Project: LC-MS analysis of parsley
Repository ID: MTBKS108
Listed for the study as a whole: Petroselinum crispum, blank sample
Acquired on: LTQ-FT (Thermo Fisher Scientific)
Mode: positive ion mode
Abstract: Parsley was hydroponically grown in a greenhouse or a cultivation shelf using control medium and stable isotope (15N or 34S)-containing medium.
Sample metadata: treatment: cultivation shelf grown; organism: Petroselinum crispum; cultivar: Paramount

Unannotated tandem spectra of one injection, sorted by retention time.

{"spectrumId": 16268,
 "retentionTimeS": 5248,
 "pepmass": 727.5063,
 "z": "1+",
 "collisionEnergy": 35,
 "masses": [459.422, 473.492, 485.503, 501.581, 529.484, 543.532, 555.589, 569.584, 571.527, 573.539, 581.581, 583.642, 585.427, 587.645, 599.509, 601.527, 671.592, 681.718, 691.660, 699.757, 709.026, 709.659],
 "heights": [97, 98, 94, 120, 115, 133, 92, 94, 135, 162, 101, 168, 230, 96, 656, 272, 558, 205, 94, 333, 95, 999]}

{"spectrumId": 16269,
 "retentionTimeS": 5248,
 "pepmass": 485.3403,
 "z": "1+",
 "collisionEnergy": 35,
 "masses": [217.150, 229.176, 243.151, 245.130, 255.219, 257.211, 259.231, 271.223, 329.170, 331.267, 341.241, 343.243, 345.270, 357.230, 359.345, 369.238, 383.394, 386.256, 387.357, 401.328, 429.511, 467.438],
 "heights": [111, 115, 141, 170, 108, 122, 158, 113, 114, 143, 125, 306, 117, 357, 290, 157, 126, 183, 265, 187, 175, 999]}

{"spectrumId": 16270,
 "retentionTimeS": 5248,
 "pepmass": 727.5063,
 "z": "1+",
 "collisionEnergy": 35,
 "masses": [473.469, 501.522, 543.591, 571.591, 573.491, 581.534, 583.537, 585.580, 599.461, 600.608, 601.536, 628.490, 629.474, 653.634, 671.097, 671.706, 672.624, 681.599, 699.688, 700.717, 709.647, 710.668],
 "heights": [98, 97, 107, 108, 148, 109, 180, 152, 663, 257, 226, 93, 158, 92, 117, 448, 147, 101, 422, 183, 999, 367]}

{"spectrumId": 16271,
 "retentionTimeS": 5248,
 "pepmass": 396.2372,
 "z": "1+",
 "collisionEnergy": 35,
 "masses": [187.056, 241.255, 259.207, 319.108, 379.065],
 "heights": [63, 31, 61, 51, 999]}

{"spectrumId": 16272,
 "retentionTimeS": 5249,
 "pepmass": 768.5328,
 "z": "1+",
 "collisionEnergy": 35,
 "masses": [570.595, 583.892, 598.599, 612.643, 614.554, 622.544, 626.682, 640.470, 641.547, 642.559, 669.645, 670.734, 684.670, 712.634, 722.639, 724.744, 726.713, 727.725, 738.484, 740.807, 750.628, 751.853],
 "heights": [110, 87, 79, 116, 173, 115, 104, 999, 89, 171, 79, 84, 88, 700, 117, 82, 96, 103, 118, 409, 733, 78]}

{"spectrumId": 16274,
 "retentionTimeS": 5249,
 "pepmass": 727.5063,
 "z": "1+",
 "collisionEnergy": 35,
 "masses": [501.397, 529.562, 543.426, 545.556, 571.575, 573.508, 581.538, 583.612, 585.611, 587.549, 599.567, 600.568, 601.527, 615.595, 628.519, 629.665, 653.606, 671.537, 681.629, 691.709, 699.589, 709.658],
 "heights": [120, 113, 169, 145, 175, 178, 170, 153, 174, 136, 814, 115, 340, 148, 130, 166, 139, 775, 182, 127, 594, 999]}

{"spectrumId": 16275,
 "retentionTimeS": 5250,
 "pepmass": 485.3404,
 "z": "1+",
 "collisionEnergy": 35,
 "masses": [217.133, 229.146, 231.144, 233.212, 243.109, 255.088, 259.202, 273.228, 331.367, 343.302, 355.436, 357.304, 359.332, 369.315, 373.284, 386.307, 387.394, 401.376, 429.398, 439.374, 457.480, 467.493],
 "heights": [137, 138, 133, 123, 143, 117, 142, 147, 141, 272, 113, 335, 375, 128, 194, 182, 337, 184, 247, 133, 442, 999]}

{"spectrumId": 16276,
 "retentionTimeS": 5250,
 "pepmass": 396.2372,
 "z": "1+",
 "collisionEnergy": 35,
 "masses": [187.051, 241.254, 259.232, 319.105, 379.060],
 "heights": [51, 26, 62, 47, 999]}

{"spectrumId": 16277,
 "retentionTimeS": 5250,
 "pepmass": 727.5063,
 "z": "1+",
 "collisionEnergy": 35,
 "masses": [487.463, 571.590, 573.544, 581.489, 583.600, 585.529, 587.597, 599.518, 600.588, 601.567, 602.568, 615.570, 628.376, 629.535, 643.638, 671.556, 672.658, 681.658, 699.648, 700.804, 709.596, 710.753],
 "heights": [96, 132, 187, 117, 153, 198, 104, 608, 189, 212, 103, 98, 94, 120, 86, 557, 173, 135, 362, 131, 999, 252]}

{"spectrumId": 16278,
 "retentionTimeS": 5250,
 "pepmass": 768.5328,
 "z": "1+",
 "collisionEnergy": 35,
 "masses": [512.476, 542.564, 584.551, 598.580, 612.620, 614.652, 626.619, 640.627, 641.657, 642.635, 656.702, 668.576, 669.611, 684.690, 686.642, 709.575, 712.735, 722.743, 726.821, 738.706, 740.766, 750.708],
 "heights": [103, 139, 135, 110, 171, 187, 211, 999, 103, 218, 181, 134, 151, 109, 145, 152, 570, 145, 111, 125, 590, 933]}

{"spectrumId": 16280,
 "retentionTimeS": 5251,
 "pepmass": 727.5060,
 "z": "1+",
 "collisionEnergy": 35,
 "masses": [501.504, 515.274, 517.578, 529.330, 543.579, 555.520, 559.660, 571.582, 573.616, 581.641, 583.612, 585.611, 587.456, 599.483, 600.588, 601.534, 615.573, 629.612, 671.562, 681.735, 699.595, 709.619],
 "heights": [94, 85, 75, 80, 129, 76, 86, 145, 184, 138, 134, 120, 76, 529, 92, 255, 90, 104, 545, 133, 444, 999]}

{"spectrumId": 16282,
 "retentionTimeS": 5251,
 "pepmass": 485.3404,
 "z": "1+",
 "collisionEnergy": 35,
 "masses": [219.100, 243.242, 245.242, 257.174, 259.222, 273.137, 287.220, 317.297, 329.332, 331.301, 341.385, 343.399, 357.391, 359.425, 369.378, 373.295, 386.256, 387.327, 401.429, 429.398, 457.495, 467.414],
 "heights": [126, 129, 155, 133, 165, 127, 128, 130, 123, 238, 227, 426, 336, 431, 186, 193, 165, 388, 200, 195, 603, 999]}

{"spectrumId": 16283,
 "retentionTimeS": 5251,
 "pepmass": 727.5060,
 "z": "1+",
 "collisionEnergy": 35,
 "masses": [543.497, 571.606, 573.607, 581.629, 583.539, 585.577, 586.570, 587.519, 599.475, 600.527, 601.576, 611.691, 615.582, 628.555, 629.561, 671.667, 672.744, 681.756, 699.710, 700.717, 709.627, 710.682],
 "heights": [104, 141, 134, 119, 159, 181, 100, 123, 551, 280, 272, 98, 115, 135, 164, 504, 175, 149, 414, 209, 999, 345]}

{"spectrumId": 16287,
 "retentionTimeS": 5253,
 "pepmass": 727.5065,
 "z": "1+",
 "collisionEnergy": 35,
 "masses": [445.427, 469.477, 471.305, 473.470, 529.383, 555.427, 559.467, 573.653, 581.492, 583.604, 585.538, 599.488, 601.516, 611.691, 615.496, 628.504, 629.515, 653.609, 671.654, 681.721, 699.638, 709.571],
 "heights": [111, 104, 153, 112, 124, 156, 96, 119, 164, 200, 172, 717, 330, 100, 116, 99, 100, 102, 667, 142, 457, 999]}

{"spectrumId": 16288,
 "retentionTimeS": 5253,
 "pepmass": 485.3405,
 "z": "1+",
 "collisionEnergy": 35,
 "masses": [217.148, 219.140, 233.180, 243.128, 247.132, 257.163, 271.169, 287.315, 331.302, 341.411, 343.243, 345.354, 357.218, 359.431, 369.363, 373.388, 386.300, 387.349, 401.369, 429.465, 457.530, 467.432],
 "heights": [114, 118, 129, 160, 117, 157, 116, 125, 154, 173, 410, 122, 344, 331, 166, 160, 216, 379, 225, 173, 618, 999]}

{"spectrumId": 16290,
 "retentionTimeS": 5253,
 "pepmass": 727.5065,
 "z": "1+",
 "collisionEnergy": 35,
 "masses": [501.482, 557.535, 571.541, 573.575, 581.526, 583.579, 585.559, 599.551, 600.555, 601.540, 602.634, 615.613, 628.585, 629.567, 671.618, 672.665, 681.559, 682.644, 699.644, 700.739, 709.622, 710.725],
 "heights": [202, 138, 133, 187, 151, 129, 240, 583, 370, 342, 147, 124, 139, 244, 665, 284, 202, 134, 471, 348, 999, 596]}

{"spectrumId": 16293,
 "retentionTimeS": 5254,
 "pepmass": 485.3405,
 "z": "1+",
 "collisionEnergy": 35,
 "masses": [205.122, 231.241, 233.165, 245.167, 257.175, 259.135, 273.187, 331.327, 341.350, 345.347, 357.269, 359.409, 369.321, 373.379, 383.427, 386.298, 387.415, 401.452, 429.421, 443.462, 457.385, 467.420],
 "heights": [107, 106, 109, 151, 138, 146, 145, 141, 199, 140, 335, 479, 182, 192, 125, 142, 322, 147, 192, 105, 565, 999]}

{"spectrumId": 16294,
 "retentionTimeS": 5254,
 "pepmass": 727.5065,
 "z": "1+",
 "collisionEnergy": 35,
 "masses": [459.423, 469.405, 487.370, 515.493, 543.607, 555.436, 557.589, 559.474, 571.519, 573.459, 583.548, 585.700, 587.584, 599.527, 601.477, 628.563, 629.537, 671.797, 681.818, 699.542, 709.080, 709.688],
 "heights": [104, 125, 122, 91, 116, 146, 140, 110, 214, 169, 140, 135, 103, 621, 273, 123, 125, 415, 133, 398, 185, 999]}

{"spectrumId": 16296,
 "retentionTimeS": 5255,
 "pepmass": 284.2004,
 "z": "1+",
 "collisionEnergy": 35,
 "masses": [122.139, 129.952, 144.048, 156.086, 157.070, 158.023, 159.978, 168.135, 170.193, 171.150, 172.062, 184.063, 185.087, 186.159, 198.168, 199.160, 200.184, 214.193, 242.228, 254.237, 256.222, 266.258],
 "heights": [21, 265, 21, 343, 999, 126, 22, 57, 37, 26, 57, 28, 40, 134, 34, 66, 98, 21, 58, 54, 460, 99]}

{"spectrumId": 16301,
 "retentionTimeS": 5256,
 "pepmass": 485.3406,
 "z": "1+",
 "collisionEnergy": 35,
 "masses": [231.162, 243.244, 245.136, 257.235, 287.165, 315.241, 331.336, 341.293, 343.325, 345.348, 357.304, 359.327, 369.334, 373.329, 385.274, 386.294, 387.383, 401.467, 429.496, 439.405, 457.536, 467.445],
 "heights": [116, 166, 181, 138, 124, 130, 171, 159, 373, 145, 232, 431, 159, 157, 135, 227, 274, 211, 187, 132, 604, 999]}

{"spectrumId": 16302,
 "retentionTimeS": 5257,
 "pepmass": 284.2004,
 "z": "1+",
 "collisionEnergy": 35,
 "masses": [122.030, 129.956, 144.139, 155.980, 157.052, 158.117, 168.126, 170.167, 171.054, 172.151, 182.136, 184.111, 185.014, 186.116, 198.028, 199.092, 200.062, 241.276, 242.284, 254.221, 256.208, 266.192],
 "heights": [22, 249, 29, 364, 999, 89, 48, 38, 23, 68, 34, 36, 45, 98, 29, 87, 108, 25, 66, 65, 493, 88]}

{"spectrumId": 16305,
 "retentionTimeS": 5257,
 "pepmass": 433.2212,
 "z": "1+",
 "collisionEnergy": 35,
 "masses": [189.014, 219.125, 243.090, 253.197, 271.169, 285.096, 295.344, 313.256, 323.166, 327.315, 337.319, 341.111, 355.117, 365.206, 369.213, 373.159, 383.260, 387.365, 397.186, 401.396, 414.435, 415.147],
 "heights": [102, 56, 52, 39, 36, 32, 61, 35, 129, 98, 95, 44, 999, 71, 40, 148, 132, 31, 174, 33, 85, 552]}

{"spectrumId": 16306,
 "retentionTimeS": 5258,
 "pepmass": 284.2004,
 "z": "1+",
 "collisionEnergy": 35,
 "masses": [129.970, 144.063, 156.049, 157.028, 158.061, 159.991, 168.105, 170.056, 171.118, 172.018, 184.079, 185.104, 186.110, 198.149, 199.229, 200.091, 213.132, 242.245, 254.260, 256.196, 266.213, 267.262],
 "heights": [251, 27, 319, 999, 106, 30, 43, 46, 26, 42, 36, 54, 91, 24, 96, 121, 23, 82, 72, 480, 98, 24]}

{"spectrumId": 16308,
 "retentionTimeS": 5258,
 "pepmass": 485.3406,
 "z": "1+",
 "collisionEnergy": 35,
 "masses": [219.185, 233.147, 243.273, 245.159, 257.133, 259.187, 331.371, 341.310, 343.272, 357.349, 359.328, 369.303, 373.300, 383.325, 385.445, 386.452, 387.331, 401.442, 429.414, 439.522, 457.449, 467.463],
 "heights": [103, 116, 113, 129, 124, 127, 136, 185, 361, 238, 370, 150, 180, 117, 115, 185, 314, 175, 196, 108, 566, 999]}

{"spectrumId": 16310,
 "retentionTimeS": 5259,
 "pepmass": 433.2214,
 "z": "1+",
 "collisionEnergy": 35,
 "masses": [189.102, 203.117, 205.178, 215.093, 219.131, 239.113, 243.198, 253.246, 267.120, 271.222, 295.245, 323.252, 327.315, 337.232, 355.262, 365.255, 369.380, 373.210, 383.290, 386.786, 397.164, 415.168],
 "heights": [128, 34, 33, 34, 67, 28, 65, 44, 34, 54, 76, 147, 85, 89, 999, 73, 64, 124, 135, 29, 227, 710]}

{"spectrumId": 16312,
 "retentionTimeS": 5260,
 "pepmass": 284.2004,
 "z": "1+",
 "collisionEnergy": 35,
 "masses": [122.029, 129.979, 143.979, 156.051, 157.054, 158.053, 161.081, 168.095, 170.157, 172.122, 182.160, 184.164, 186.172, 198.044, 199.134, 200.070, 213.147, 214.191, 242.307, 254.245, 256.212, 265.716],
 "heights": [22, 238, 21, 323, 999, 103, 24, 48, 28, 47, 27, 36, 93, 31, 68, 110, 24, 27, 85, 71, 472, 29]}

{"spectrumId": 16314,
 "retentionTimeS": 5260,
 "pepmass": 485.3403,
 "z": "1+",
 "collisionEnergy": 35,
 "masses": [243.197, 245.152, 247.206, 257.245, 259.160, 271.134, 315.292, 317.287, 331.363, 341.239, 343.255, 357.278, 359.350, 368.320, 369.349, 373.355, 386.188, 387.382, 401.417, 429.523, 443.474, 467.360],
 "heights": [139, 137, 119, 150, 200, 99, 102, 116, 156, 148, 341, 278, 301, 106, 207, 115, 161, 370, 199, 139, 112, 999]}

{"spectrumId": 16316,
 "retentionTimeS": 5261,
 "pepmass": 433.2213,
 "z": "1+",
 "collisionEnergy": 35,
 "masses": [189.097, 219.188, 229.164, 243.149, 253.151, 267.206, 271.125, 277.147, 295.293, 323.185, 327.220, 337.364, 341.312, 345.331, 355.148, 365.344, 369.186, 373.289, 383.368, 397.138, 401.322, 415.315],
 "heights": [107, 63, 29, 67, 39, 29, 55, 31, 61, 129, 93, 81, 38, 29, 999, 62, 50, 118, 109, 205, 38, 486]}

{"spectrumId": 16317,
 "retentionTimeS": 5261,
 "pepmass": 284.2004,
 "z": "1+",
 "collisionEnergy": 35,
 "masses": [130.071, 144.139, 156.029, 157.023, 158.034, 168.079, 170.039, 171.043, 172.078, 174.084, 184.092, 185.156, 186.097, 198.179, 199.098, 200.094, 213.159, 214.117, 242.231, 254.290, 256.199, 266.200],
 "heights": [233, 24, 302, 999, 95, 54, 37, 28, 46, 23, 25, 50, 100, 37, 63, 109, 29, 27, 47, 70, 455, 82]}

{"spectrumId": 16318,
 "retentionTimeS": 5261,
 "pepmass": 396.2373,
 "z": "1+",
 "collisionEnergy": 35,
 "masses": [187.010, 241.173, 259.120, 289.322, 319.280, 377.369, 379.038],
 "heights": [59, 53, 58, 20, 58, 32, 999]}

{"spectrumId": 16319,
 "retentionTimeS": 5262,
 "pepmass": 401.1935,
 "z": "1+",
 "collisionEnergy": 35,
 "masses": [141.089, 145.095, 155.058, 167.037, 169.110, 197.125, 211.157, 215.260, 225.249, 229.220, 243.153, 263.138, 281.246, 283.267, 303.266, 313.275, 317.258, 331.262, 339.353, 341.227, 355.335, 383.304],
 "heights": [93, 91, 186, 71, 119, 67, 126, 73, 86, 73, 149, 75, 112, 99, 113, 229, 177, 86, 91, 999, 153, 229]}

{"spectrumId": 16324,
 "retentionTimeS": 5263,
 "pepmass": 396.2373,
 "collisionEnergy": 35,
 "masses": [187.118, 241.212, 259.206, 289.294, 301.176, 319.094, 377.318, 379.102],
 "heights": [49, 42, 60, 27, 21, 56, 43, 999]}

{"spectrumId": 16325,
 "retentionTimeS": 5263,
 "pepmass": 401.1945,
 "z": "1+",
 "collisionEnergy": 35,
 "masses": [141.073, 155.110, 167.081, 169.130, 171.191, 211.120, 213.188, 215.084, 225.250, 229.157, 243.262, 255.174, 283.248, 285.280, 303.243, 313.174, 317.034, 331.183, 339.234, 341.306, 355.304, 383.373],
 "heights": [253, 292, 135, 201, 131, 183, 145, 143, 123, 238, 204, 145, 162, 127, 150, 409, 292, 231, 245, 999, 290, 501]}

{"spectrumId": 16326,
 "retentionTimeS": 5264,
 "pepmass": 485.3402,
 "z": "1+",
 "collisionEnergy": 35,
 "masses": [217.128, 233.197, 245.220, 255.128, 259.019, 271.110, 317.315, 341.423, 343.361, 345.350, 355.302, 357.335, 359.404, 369.346, 373.410, 386.386, 387.461, 401.425, 429.498, 457.427, 466.947, 467.559],
 "heights": [143, 131, 133, 132, 225, 141, 127, 198, 388, 127, 128, 239, 298, 250, 176, 197, 233, 176, 190, 539, 210, 999]}

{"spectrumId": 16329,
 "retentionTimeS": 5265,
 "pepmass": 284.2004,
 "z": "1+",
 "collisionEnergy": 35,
 "masses": [122.086, 130.055, 144.051, 156.077, 157.064, 158.116, 160.002, 168.030, 170.168, 171.122, 172.084, 184.124, 185.133, 186.108, 199.074, 200.131, 213.152, 214.131, 254.252, 256.211, 266.193, 267.251],
 "heights": [22, 263, 34, 344, 999, 107, 22, 64, 44, 24, 55, 39, 51, 103, 72, 118, 23, 28, 72, 526, 89, 26]}

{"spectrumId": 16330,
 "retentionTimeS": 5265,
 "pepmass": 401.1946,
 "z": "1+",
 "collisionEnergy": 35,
 "masses": [141.067, 153.009, 155.060, 167.149, 169.122, 183.114, 211.087, 215.180, 225.167, 229.128, 243.093, 255.260, 263.030, 283.279, 303.094, 313.213, 317.109, 331.251, 339.326, 341.194, 355.313, 383.209],
 "heights": [303, 251, 572, 239, 436, 275, 365, 314, 246, 399, 398, 270, 238, 352, 400, 600, 595, 351, 467, 999, 392, 764]}

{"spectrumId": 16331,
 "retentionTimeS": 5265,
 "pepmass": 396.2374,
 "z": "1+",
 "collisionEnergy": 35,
 "masses": [187.067, 241.192, 242.247, 243.221, 259.233, 284.250, 301.307, 319.109, 377.323, 378.448, 379.150],
 "heights": [78, 51, 29, 25, 76, 20, 28, 61, 60, 224, 999]}

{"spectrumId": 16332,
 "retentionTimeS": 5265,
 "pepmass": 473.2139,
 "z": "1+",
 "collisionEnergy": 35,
 "masses": [230.969, 323.211, 337.201, 353.141, 383.262, 413.295, 437.346, 455.268],
 "heights": [21, 22, 24, 63, 96, 531, 21, 999]}

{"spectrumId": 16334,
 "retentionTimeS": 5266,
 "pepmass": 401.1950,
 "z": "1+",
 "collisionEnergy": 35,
 "masses": [140.980, 145.011, 153.028, 155.019, 167.138, 169.055, 182.964, 211.233, 215.090, 225.116, 229.094, 243.095, 263.144, 283.198, 303.180, 313.318, 317.084, 331.189, 339.314, 341.237, 355.327, 383.268],
 "heights": [365, 247, 229, 666, 231, 441, 277, 312, 269, 304, 354, 493, 247, 355, 424, 693, 666, 467, 447, 682, 429, 999]}

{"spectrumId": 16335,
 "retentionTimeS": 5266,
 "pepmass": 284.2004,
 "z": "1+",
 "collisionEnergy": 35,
 "masses": [122.095, 130.036, 143.060, 144.070, 156.032, 157.077, 158.151, 168.067, 169.931, 172.142, 184.055, 185.222, 186.167, 198.130, 199.149, 200.119, 242.221, 243.108, 254.227, 256.294, 266.250, 267.141],
 "heights": [23, 281, 24, 29, 361, 999, 102, 50, 68, 60, 34, 45, 96, 25, 88, 114, 67, 25, 69, 522, 66, 26]}

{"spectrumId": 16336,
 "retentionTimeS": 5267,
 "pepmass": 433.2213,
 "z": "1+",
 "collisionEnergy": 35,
 "masses": [189.002, 219.087, 243.165, 253.258, 271.128, 277.290, 285.171, 295.175, 305.280, 323.255, 327.286, 337.241, 345.243, 355.186, 365.237, 369.369, 373.277, 383.416, 397.170, 401.271, 402.345, 415.303],
 "heights": [82, 70, 47, 47, 63, 33, 47, 56, 34, 85, 115, 96, 50, 999, 59, 68, 133, 110, 184, 36, 43, 571]}

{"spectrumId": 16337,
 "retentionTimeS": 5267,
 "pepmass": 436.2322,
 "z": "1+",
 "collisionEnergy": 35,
 "masses": [267.148, 377.269, 401.240, 417.265, 418.233, 419.066],
 "heights": [76, 20, 297, 82, 118, 999]}

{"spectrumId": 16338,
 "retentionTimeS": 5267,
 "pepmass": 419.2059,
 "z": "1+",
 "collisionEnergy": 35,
 "masses": [151.058, 169.073, 189.170, 231.011, 255.194, 300.270, 359.230, 401.234],
 "heights": [95, 56, 21, 179, 39, 25, 20, 999]}

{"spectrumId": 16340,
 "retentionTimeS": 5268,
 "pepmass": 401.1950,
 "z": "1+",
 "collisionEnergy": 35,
 "masses": [141.011, 154.995, 167.078, 169.140, 183.070, 185.072, 197.075, 211.103, 215.057, 225.124, 229.209, 243.131, 255.244, 283.271, 303.103, 313.207, 317.129, 331.268, 339.301, 341.126, 355.254, 383.127],
 "heights": [316, 647, 309, 406, 271, 237, 286, 319, 347, 316, 449, 501, 330, 403, 335, 941, 661, 355, 357, 398, 390, 999]}

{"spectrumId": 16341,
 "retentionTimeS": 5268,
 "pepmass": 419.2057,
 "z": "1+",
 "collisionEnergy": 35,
 "masses": [150.961, 169.024, 207.199, 231.025, 255.051, 300.110, 391.417, 400.689, 401.367],
 "heights": [147, 64, 27, 210, 29, 24, 25, 112, 999]}

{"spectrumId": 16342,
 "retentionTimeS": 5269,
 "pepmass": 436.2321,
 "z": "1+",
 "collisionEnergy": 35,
 "masses": [267.111, 401.386, 417.273, 418.910],
 "heights": [55, 212, 65, 999]}

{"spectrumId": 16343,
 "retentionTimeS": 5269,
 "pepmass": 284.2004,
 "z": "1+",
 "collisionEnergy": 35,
 "masses": [130.052, 156.060, 157.060, 157.999, 161.135, 168.112, 170.099, 171.112, 172.141, 184.125, 185.044, 186.142, 198.092, 199.093, 200.179, 213.153, 214.219, 242.206, 254.215, 256.215, 266.113, 267.315],
 "heights": [230, 351, 999, 101, 24, 59, 35, 26, 49, 37, 50, 88, 39, 83, 142, 27, 38, 72, 66, 456, 102, 25]}

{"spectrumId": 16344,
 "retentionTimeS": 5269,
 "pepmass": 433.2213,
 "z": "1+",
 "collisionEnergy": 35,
 "masses": [189.086, 219.158, 243.165, 271.171, 295.268, 323.137, 327.331, 337.230, 341.230, 345.276, 354.650, 355.311, 365.293, 369.227, 373.392, 383.346, 387.360, 397.069, 401.348, 402.276, 414.467, 415.238],
 "heights": [110, 66, 70, 79, 78, 140, 78, 103, 53, 113, 173, 999, 75, 51, 149, 157, 63, 283, 64, 71, 240, 740]}

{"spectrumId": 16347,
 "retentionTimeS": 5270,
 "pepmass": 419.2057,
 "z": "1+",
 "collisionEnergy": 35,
 "masses": [151.073, 168.935, 207.225, 231.031, 255.114, 401.218],
 "heights": [111, 43, 21, 183, 24, 999]}

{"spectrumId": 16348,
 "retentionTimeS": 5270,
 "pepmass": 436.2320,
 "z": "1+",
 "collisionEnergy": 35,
 "masses": [267.143, 401.275, 417.313, 418.317, 419.093],
 "heights": [61, 308, 64, 140, 999]}

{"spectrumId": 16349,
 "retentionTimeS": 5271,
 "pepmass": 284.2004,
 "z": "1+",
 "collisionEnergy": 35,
 "masses": [122.074, 129.967, 144.179, 156.028, 157.054, 158.043, 161.132, 168.043, 170.044, 172.060, 174.088, 184.087, 185.060, 186.066, 198.159, 199.195, 200.102, 213.118, 214.156, 254.259, 256.302, 266.099],
 "heights": [22, 240, 25, 315, 999, 87, 28, 52, 31, 45, 24, 47, 48, 105, 30, 73, 113, 28, 26, 65, 495, 96]}

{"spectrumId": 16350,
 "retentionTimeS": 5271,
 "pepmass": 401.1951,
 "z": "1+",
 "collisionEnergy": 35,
 "masses": [141.080, 145.068, 153.167, 155.141, 167.032, 169.140, 183.082, 211.127, 215.091, 225.194, 229.211, 243.181, 283.271, 303.107, 313.254, 314.247, 317.156, 331.174, 339.292, 355.326, 383.199, 384.193],
 "heights": [399, 294, 295, 877, 338, 537, 385, 407, 397, 378, 377, 550, 439, 407, 999, 330, 731, 463, 392, 407, 975, 517]}

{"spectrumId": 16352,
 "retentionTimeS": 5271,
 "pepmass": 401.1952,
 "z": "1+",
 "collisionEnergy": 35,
 "masses": [131.086, 141.112, 153.038, 155.032, 167.016, 169.163, 183.136, 211.162, 215.154, 225.260, 229.191, 243.185, 255.220, 263.132, 283.203, 303.126, 313.287, 317.192, 331.125, 339.270, 355.207, 383.304],
 "heights": [256, 339, 217, 555, 344, 350, 259, 359, 401, 352, 327, 439, 228, 256, 404, 447, 830, 528, 383, 461, 416, 999]}

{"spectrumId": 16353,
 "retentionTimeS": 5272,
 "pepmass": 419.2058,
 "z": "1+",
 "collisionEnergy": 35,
 "masses": [151.058, 168.949, 207.264, 231.099, 254.994, 401.237],
 "heights": [116, 55, 21, 212, 31, 999]}

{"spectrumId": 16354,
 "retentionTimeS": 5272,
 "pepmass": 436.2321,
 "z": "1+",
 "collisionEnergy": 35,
 "masses": [267.182, 401.295, 417.325, 418.947],
 "heights": [31, 259, 42, 999]}

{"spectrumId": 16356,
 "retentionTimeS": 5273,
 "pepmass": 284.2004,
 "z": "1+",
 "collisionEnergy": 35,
 "masses": [122.019, 130.020, 144.143, 156.012, 157.035, 158.109, 161.061, 168.076, 170.054, 172.055, 174.074, 184.043, 185.011, 186.040, 198.102, 199.083, 200.160, 214.154, 242.286, 256.192, 266.269, 267.227],
 "heights": [25, 238, 25, 325, 999, 99, 28, 63, 44, 60, 27, 41, 55, 122, 43, 73, 118, 24, 59, 467, 69, 24]}

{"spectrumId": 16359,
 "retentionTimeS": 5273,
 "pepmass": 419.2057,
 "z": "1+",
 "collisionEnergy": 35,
 "masses": [151.014, 169.018, 231.090, 255.038, 401.255],
 "heights": [121, 48, 195, 34, 999]}

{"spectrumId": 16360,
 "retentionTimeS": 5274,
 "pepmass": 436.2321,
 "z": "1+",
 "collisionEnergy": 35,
 "masses": [267.110, 401.281, 417.299, 418.415, 419.035],
 "heights": [25, 284, 44, 127, 999]}

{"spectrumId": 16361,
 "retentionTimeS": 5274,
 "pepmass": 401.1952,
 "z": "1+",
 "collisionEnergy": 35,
 "masses": [141.005, 152.994, 155.038, 167.033, 169.121, 171.058, 183.083, 211.130, 215.122, 225.169, 229.177, 243.176, 263.113, 283.194, 303.147, 313.205, 317.180, 331.223, 339.189, 355.256, 383.158, 384.252],
 "heights": [441, 294, 696, 302, 599, 250, 295, 402, 353, 444, 393, 506, 280, 395, 406, 999, 723, 422, 422, 409, 915, 299]}

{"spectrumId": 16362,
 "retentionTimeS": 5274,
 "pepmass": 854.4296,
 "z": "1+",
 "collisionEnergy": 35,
 "masses": [419.448, 420.296, 507.451, 508.513, 544.710, 546.954, 611.093, 668.110, 692.235, 693.426, 706.778, 707.718, 724.546, 734.208, 766.753, 778.686, 786.773, 793.684, 804.638, 818.440, 835.500, 836.335],
 "heights": [283, 285, 371, 233, 217, 493, 320, 217, 752, 347, 668, 642, 999, 217, 252, 465, 361, 280, 281, 425, 343, 501]}

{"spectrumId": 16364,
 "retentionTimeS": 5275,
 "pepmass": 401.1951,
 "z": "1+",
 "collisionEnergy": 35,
 "masses": [141.082, 153.067, 155.083, 156.977, 167.075, 169.077, 171.079, 211.162, 215.039, 225.097, 229.138, 243.141, 255.218, 283.291, 285.178, 303.212, 313.257, 317.198, 331.331, 339.290, 355.264, 383.221],
 "heights": [480, 245, 758, 250, 311, 480, 245, 343, 385, 362, 453, 557, 240, 493, 241, 379, 844, 595, 396, 480, 455, 999]}

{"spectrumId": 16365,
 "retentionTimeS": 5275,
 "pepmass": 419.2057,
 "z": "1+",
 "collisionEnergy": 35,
 "masses": [151.053, 169.008, 189.188, 231.079, 255.114, 401.238],
 "heights": [120, 69, 22, 229, 29, 999]}

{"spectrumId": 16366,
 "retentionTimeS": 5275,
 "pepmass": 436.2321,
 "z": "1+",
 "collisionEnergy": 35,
 "masses": [267.126, 401.275, 417.326, 418.333, 418.997],
 "heights": [26, 290, 32, 140, 999]}
